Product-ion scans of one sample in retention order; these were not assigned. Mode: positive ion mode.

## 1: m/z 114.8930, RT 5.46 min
{"ions": [[96.081, 79], [79.054, 90], [72.081, 100], [69.070, 59]]}

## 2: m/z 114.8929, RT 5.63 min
{"ions": [[104.012, 28], [97.065, 40], [96.080, 64], [92.117, 29], [79.054, 83], [74.097, 29], [72.081, 100]]}

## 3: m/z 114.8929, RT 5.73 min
{"ions": [[96.081, 79], [79.054, 64], [72.081, 100]]}

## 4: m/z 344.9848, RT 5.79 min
{"ions": [[297.335, 6], [262.981, 51], [220.133, 6], [217.768, 6], [144.927, 10], [128.954, 6], [112.896, 16], [105.040, 7], [104.992, 100], [63.025, 6]]}

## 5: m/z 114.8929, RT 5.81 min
{"ions": [[96.081, 43], [79.054, 58], [72.081, 100], [62.941, 17]]}

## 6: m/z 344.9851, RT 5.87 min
{"ions": [[262.981, 58], [180.978, 2], [144.928, 8], [128.953, 5], [127.059, 1], [104.992, 100], [98.919, 4]]}

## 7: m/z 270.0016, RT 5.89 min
{"ions": [[212.814, 5], [195.925, 5], [187.998, 12], [160.012, 5], [111.848, 4], [105.996, 43], [104.992, 100]]}

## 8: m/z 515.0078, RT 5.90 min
{"ions": [[469.177, 7], [405.785, 6], [385.798, 6], [317.833, 7], [268.998, 93], [186.995, 76], [160.901, 9], [144.928, 27], [128.953, 21], [104.992, 100]]}

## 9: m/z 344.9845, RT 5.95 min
{"ions": [[341.304, 6], [327.374, 7], [268.809, 7], [262.981, 51], [223.910, 6], [198.186, 6], [144.928, 7], [112.896, 11], [104.992, 100], [51.033, 6]]}

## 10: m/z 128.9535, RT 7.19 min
{"ions": [[128.953, 20], [112.100, 100], [88.076, 4], [87.055, 21], [75.049, 4], [70.029, 4], [56.066, 4]]}

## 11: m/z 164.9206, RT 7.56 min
{"ions": [[160.045, 10], [148.819, 7], [148.809, 9], [142.035, 56], [137.029, 19], [124.024, 12], [119.019, 100], [108.097, 6], [101.008, 37], [97.964, 6]]}

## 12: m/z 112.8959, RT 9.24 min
{"ions": [[96.081, 87], [84.081, 61], [70.065, 100]]}

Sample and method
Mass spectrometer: Thermo Fusion
Method: positive ion mode
Material: metabolite standards
Run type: standard
Project: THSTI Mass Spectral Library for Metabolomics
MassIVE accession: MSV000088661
